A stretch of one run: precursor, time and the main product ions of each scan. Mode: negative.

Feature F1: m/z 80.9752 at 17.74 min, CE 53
large [above 10% of base peak]: 56.0358 52.8114

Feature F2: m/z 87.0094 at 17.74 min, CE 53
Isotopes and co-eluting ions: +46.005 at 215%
large [above 10% of base peak]: 59.6430 57.6415

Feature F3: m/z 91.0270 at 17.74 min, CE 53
large [above 10% of base peak]: 86.7001 70.4654

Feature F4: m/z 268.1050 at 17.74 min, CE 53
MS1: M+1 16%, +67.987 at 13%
large [above 10% of base peak]: 148.7152 136.0014 134.3442 91.9920 85.1962 81.7589 80.8925 73.6040 72.3424 63.6336 62.0973 60.5164 57.3882

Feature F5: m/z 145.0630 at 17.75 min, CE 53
large [above 10% of base peak]: 138.6059 113.0582 106.8621 99.0325 86.3536 58.1670 54.4498

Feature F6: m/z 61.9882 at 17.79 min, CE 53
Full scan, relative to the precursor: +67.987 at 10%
large [above 10% of base peak]: 61.9884

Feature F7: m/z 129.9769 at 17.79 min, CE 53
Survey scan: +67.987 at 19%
large [above 10% of base peak]: 61.9883 | small [below 10%]: 122.7512 103.4552 98.8113 78.2963 70.0476 69.2759 61.7516 60.6099 59.1255

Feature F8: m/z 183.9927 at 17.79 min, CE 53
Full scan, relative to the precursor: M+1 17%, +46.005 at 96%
large [above 10% of base peak]: 113.9904 112.9870 69.9992 68.9958 | small [below 10%]: 141.8402 141.8276 87.0148 57.9758

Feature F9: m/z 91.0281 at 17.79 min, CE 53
large [above 10% of base peak]: 79.8872 76.8740

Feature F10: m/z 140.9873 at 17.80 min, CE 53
large [above 10% of base peak]: 83.4393 77.7223 57.0599

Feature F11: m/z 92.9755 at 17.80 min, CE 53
large [above 10% of base peak]: 88.3512 86.4849 67.6264 62.8379

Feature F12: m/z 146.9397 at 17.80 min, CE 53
large [above 10% of base peak]: 61.9884

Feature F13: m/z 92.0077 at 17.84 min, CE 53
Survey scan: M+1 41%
large [above 10% of base peak]: 79.9683 77.2789 73.3501 73.3459

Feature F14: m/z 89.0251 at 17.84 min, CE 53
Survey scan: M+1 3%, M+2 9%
large [above 10% of base peak]: 89.0251 | small [below 10%]: 87.0093 55.9696 52.9695

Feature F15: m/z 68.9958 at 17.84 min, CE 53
large [above 10% of base peak]: 55.6934

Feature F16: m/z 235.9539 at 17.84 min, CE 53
large [above 10% of base peak]: 61.9883 | small [below 10%]: 148.1394 146.6711 119.5833 115.6041 95.8199 70.3092 59.4450 56.8059 50.1139

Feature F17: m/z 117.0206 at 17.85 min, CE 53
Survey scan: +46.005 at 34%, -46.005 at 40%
large [above 10% of base peak]: 117.0211 103.9796 75.9702 73.0298

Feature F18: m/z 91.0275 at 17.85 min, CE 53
large [above 10% of base peak]: 53.6965

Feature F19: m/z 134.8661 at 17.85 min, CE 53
large [above 10% of base peak]: 134.8671 92.0262 91.9895 89.0253 65.0145

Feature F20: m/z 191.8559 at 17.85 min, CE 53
large [above 10% of base peak]: 165.8802 163.8737 154.1811 145.8640 61.9883

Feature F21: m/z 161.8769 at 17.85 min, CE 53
large [above 10% of base peak]: 143.8663 139.2289 123.6326 109.6755 93.2416 65.0662

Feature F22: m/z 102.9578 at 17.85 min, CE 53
large [above 10% of base peak]: 92.9129 91.9915 83.0576 59.0137

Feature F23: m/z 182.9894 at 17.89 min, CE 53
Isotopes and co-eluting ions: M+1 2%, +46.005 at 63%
large [above 10% of base peak]: 112.9871 68.9958

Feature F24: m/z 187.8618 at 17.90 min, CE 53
large [above 10% of base peak]: 159.8799 141.8695 61.9883 | small [below 10%]: 187.8622 91.9894

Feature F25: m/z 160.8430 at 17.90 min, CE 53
large [above 10% of base peak]: 160.8434 | small [below 10%]: 134.9615 105.8480 82.9844

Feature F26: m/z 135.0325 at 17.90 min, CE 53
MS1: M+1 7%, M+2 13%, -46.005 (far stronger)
large [above 10% of base peak]: 135.0324 92.0260 89.0254 75.0492 65.0145

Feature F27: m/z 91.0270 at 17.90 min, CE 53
large [above 10% of base peak]: 72.8341 70.4051 61.1140 59.8584 54.2462 50.1980

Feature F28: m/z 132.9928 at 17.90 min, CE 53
large [above 10% of base peak]: 115.0053 72.9932 71.0141 68.9959

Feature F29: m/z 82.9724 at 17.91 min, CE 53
large [above 10% of base peak]: 78.7927 57.3439

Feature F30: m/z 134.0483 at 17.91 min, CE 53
large [above 10% of base peak]: 134.0488 107.0378 91.9913 85.9629 65.0143

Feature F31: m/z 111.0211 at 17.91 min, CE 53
large [above 10% of base peak]: 111.0221 82.7231 78.9597 64.1518 56.1637 51.5218

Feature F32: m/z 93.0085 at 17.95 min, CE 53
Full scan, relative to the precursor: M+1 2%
large [above 10% of base peak]: 77.9105 71.4459 61.1095 59.7555 57.0337

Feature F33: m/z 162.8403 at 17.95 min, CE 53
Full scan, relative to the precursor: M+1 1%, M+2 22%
large [above 10% of base peak]: 162.8404 61.9883 | small [below 10%]: 138.9425 91.9928

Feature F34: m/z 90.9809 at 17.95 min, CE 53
large [above 10% of base peak]: 85.3650 64.7905 63.0186 54.4958 52.5036

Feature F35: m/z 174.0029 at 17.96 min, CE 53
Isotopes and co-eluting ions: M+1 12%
large [above 10% of base peak]: 61.9883 | small [below 10%]: 163.4346 162.7979 112.6011 94.9797 68.2155 60.3284 53.6260

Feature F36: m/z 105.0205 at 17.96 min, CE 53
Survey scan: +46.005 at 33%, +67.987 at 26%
large [above 10% of base peak]: 105.0208 96.3165 88.9415 74.1923 61.5001 59.0138

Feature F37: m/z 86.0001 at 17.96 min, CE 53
large [above 10% of base peak]: 86.0005 60.0309

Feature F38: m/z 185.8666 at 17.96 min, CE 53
large [above 10% of base peak]: 157.8843 139.8739 91.9914 70.0484 66.0180 61.9915 61.9884

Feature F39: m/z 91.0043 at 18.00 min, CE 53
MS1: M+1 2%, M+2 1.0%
large [above 10% of base peak]: 81.6195 59.5586 57.7493 53.7682

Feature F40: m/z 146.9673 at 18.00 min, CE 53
large [above 10% of base peak]: 61.9884

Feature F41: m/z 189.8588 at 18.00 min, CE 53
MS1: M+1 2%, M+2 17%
large [above 10% of base peak]: 161.8771 143.8664 61.9883 | small [below 10%]: 189.8595 91.9896 86.9543 56.9603

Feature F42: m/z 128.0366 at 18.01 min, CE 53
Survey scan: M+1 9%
large [above 10% of base peak]: 128.0370 91.9902 65.0404 50.9470

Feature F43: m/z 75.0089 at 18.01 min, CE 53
large [above 10% of base peak]: 75.0090 | small [below 10%]: 53.9784 51.8926

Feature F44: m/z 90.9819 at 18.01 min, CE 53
large [above 10% of base peak]: 67.8723 67.8059 67.0532

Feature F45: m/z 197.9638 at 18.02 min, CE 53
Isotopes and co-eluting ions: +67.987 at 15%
large [above 10% of base peak]: 68.9959 61.9884 | small [below 10%]: 103.9773 91.9941

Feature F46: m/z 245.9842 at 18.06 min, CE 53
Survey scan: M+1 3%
large [above 10% of base peak]: 61.9883

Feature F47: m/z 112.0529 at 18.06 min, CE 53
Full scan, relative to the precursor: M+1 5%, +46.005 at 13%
large [above 10% of base peak]: 112.0530 | small [below 10%]: 100.6678 91.9905 82.7666 79.7096 76.0001 71.7244 69.1744 51.1196

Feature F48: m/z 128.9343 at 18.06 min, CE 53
large [above 10% of base peak]: 111.1404 104.7186 103.3078 91.9927 84.9436 80.3903 73.6499 50.3536

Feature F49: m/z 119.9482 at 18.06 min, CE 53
large [above 10% of base peak]: 61.9884 | small [below 10%]: 116.5843 106.3602 99.6447 80.5027 68.4306 67.0037 63.1098 60.7429 56.5341 55.8717 52.6929 50.7750

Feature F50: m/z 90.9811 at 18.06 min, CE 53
large [above 10% of base peak]: 74.8403 68.3957 63.2910 61.4936 59.8211

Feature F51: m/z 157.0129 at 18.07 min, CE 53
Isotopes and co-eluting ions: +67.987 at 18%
large [above 10% of base peak]: 129.5761 115.5149 91.8495 89.0253 86.7139 69.4674 68.3958 60.7732 50.1600

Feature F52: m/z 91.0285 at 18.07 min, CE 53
large [above 10% of base peak]: 77.7125 60.3791 54.8184

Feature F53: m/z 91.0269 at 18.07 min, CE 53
large [above 10% of base peak]: 64.5784 61.0771 61.0207 59.9995 52.8613 51.2234

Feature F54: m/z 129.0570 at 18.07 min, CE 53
large [above 10% of base peak]: 95.6046 91.9921 84.9436 56.0964 55.1605 50.2359

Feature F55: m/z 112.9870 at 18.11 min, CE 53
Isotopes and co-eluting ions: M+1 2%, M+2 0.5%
large [above 10% of base peak]: 68.9958 | small [below 10%]: 112.9869

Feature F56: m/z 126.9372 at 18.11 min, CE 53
large [above 10% of base peak]: 82.9465 | small [below 10%]: 101.1381 75.9438

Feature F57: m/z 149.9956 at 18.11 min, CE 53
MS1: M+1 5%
large [above 10% of base peak]: 128.3504 103.7489 94.7727 67.8983 57.8160

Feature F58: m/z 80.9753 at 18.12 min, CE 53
large [above 10% of base peak]: 76.0953 56.5051 51.9818 51.7915 51.3033

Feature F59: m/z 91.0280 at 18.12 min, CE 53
large [above 10% of base peak]: 86.9648 67.6585 63.1561 59.4841 52.0890

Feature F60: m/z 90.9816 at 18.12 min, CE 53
large [above 10% of base peak]: 77.4351 75.8723 68.7281 64.9594

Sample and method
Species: Mus musculus
Instrument: Thermo Q Exactive Orbitrap
Treatment: intracerebroventricular leptin
Dose: 3 µg per mouse
Material: duodenum intestinal content
Time: 4 h after injection
Run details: sample source: Intestinal content; treatment group: Leptin
Dataset: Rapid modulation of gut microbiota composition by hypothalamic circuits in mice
